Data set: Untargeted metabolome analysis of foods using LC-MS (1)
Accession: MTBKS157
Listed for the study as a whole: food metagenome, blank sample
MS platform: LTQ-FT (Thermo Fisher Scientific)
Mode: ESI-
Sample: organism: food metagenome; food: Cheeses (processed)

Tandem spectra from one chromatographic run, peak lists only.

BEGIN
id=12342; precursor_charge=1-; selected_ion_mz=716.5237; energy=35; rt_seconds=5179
mass/charge	RelativeIntensity
253.207	100.00
452.394	16.10
478.242	5.09
480.430	19.78
END

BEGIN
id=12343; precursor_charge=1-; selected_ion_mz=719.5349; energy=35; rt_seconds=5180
mass/charge	RelativeIntensity
659.543	100.00
END

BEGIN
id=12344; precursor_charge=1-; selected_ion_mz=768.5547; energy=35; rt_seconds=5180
mass/charge	RelativeIntensity
305.279	100.00
480.401	17.29
END

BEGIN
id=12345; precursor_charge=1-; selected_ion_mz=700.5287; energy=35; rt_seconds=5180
mass/charge	RelativeIntensity
279.318	13.77
281.283	100.00
436.433	23.45
END

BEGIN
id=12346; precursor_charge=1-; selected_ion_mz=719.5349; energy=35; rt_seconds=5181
mass/charge	RelativeIntensity
659.590	100.00
660.595	43.07
END

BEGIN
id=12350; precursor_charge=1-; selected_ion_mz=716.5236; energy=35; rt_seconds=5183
mass/charge	RelativeIntensity
253.243	51.86
281.294	100.00
283.303	29.98
452.369	11.22
480.332	13.40
END

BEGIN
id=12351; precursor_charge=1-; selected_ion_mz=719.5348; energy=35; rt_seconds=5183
mass/charge	RelativeIntensity
659.574	100.00
END

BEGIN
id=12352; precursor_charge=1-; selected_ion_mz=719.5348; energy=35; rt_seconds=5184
mass/charge	RelativeIntensity
659.605	100.00
660.579	49.02
END

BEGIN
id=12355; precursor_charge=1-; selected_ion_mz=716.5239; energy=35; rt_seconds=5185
mass/charge	RelativeIntensity
281.294	100.00
452.323	10.01
480.386	10.60
END

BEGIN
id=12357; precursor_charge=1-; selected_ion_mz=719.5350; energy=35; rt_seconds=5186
mass/charge	RelativeIntensity
659.655	100.00
END

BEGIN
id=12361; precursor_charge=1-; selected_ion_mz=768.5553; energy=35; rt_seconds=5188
mass/charge	RelativeIntensity
283.337	34.03
305.372	100.00
480.342	14.26
END

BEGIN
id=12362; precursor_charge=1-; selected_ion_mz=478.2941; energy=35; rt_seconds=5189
mass/charge	RelativeIntensity
281.262	100.00
END

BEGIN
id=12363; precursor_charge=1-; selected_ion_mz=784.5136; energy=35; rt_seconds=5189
mass/charge	RelativeIntensity
281.311	4.82
415.352	4.53
417.337	14.32
454.287	6.03
697.430	100.00
END

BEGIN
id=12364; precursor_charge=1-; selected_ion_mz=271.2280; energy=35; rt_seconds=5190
mass/charge	RelativeIntensity
155.183	4.74
211.245	6.45
225.235	53.91
235.180	4.96
253.268	100.00
END

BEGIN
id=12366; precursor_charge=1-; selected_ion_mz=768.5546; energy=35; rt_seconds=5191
mass/charge	RelativeIntensity
283.334	40.67
305.378	100.00
480.436	14.62
END

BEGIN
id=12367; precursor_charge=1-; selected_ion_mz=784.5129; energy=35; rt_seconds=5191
mass/charge	RelativeIntensity
281.287	6.59
417.336	16.36
419.359	5.29
454.285	18.63
697.489	100.00
END

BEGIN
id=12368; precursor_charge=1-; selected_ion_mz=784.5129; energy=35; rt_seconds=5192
mass/charge	RelativeIntensity
279.160	4.88
281.226	6.37
415.290	6.17
417.285	14.21
419.322	4.93
435.286	5.08
454.294	8.17
455.270	7.13
697.433	100.00
698.513	61.43
END

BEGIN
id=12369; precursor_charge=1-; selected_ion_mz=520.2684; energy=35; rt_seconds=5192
mass/charge	RelativeIntensity
433.300	100.00
484.144	9.87
END

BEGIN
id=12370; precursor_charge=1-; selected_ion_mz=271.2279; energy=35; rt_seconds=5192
mass/charge	RelativeIntensity
155.152	6.22
225.215	54.79
253.271	100.00
END

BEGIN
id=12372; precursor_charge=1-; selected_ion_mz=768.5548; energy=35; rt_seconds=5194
mass/charge	RelativeIntensity
283.301	39.55
305.265	100.00
480.409	17.99
END

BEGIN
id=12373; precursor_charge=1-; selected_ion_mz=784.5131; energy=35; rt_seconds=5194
mass/charge	RelativeIntensity
415.244	5.22
417.343	14.70
419.223	4.26
454.229	11.46
696.954	20.76
697.599	100.00
END

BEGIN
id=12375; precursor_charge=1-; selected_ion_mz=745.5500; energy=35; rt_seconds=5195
mass/charge	RelativeIntensity
282.314	10.03
283.279	6.77
685.676	100.00
END

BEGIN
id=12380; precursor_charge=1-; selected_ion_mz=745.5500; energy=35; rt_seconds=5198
mass/charge	RelativeIntensity
281.345	7.93
282.271	7.50
283.351	5.40
685.632	100.00
END

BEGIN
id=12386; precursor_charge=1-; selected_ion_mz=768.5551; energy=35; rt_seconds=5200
mass/charge	RelativeIntensity
283.296	39.01
305.275	100.00
306.281	27.81
480.348	16.78
481.450	5.04
END

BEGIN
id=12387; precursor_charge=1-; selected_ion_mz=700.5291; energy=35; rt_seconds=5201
mass/charge	RelativeIntensity
255.251	4.22
279.293	43.68
375.159	5.26
418.442	12.30
436.442	100.00
437.440	6.84
654.573	22.09
END

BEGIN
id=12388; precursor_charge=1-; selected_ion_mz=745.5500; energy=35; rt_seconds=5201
mass/charge	RelativeIntensity
281.208	9.74
685.611	100.00
END

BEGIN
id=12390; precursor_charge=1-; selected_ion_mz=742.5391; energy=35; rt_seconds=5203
mass/charge	RelativeIntensity
279.301	33.54
280.715	36.57
282.325	100.00
478.350	40.31
479.373	16.00
683.509	4.45
END

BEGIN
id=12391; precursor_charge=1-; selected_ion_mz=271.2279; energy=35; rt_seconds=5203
mass/charge	RelativeIntensity
113.070	4.15
141.106	8.85
225.212	51.51
253.298	100.00
END

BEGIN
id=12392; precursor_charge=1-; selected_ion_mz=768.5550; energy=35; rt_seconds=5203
mass/charge	RelativeIntensity
283.340	37.01
305.286	100.00
306.363	30.83
480.427	13.71
END

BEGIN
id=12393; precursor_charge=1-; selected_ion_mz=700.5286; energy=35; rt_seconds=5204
mass/charge	RelativeIntensity
279.223	45.46
418.382	16.64
436.367	100.00
437.337	7.84
654.042	5.65
654.729	15.92
682.334	4.43
END
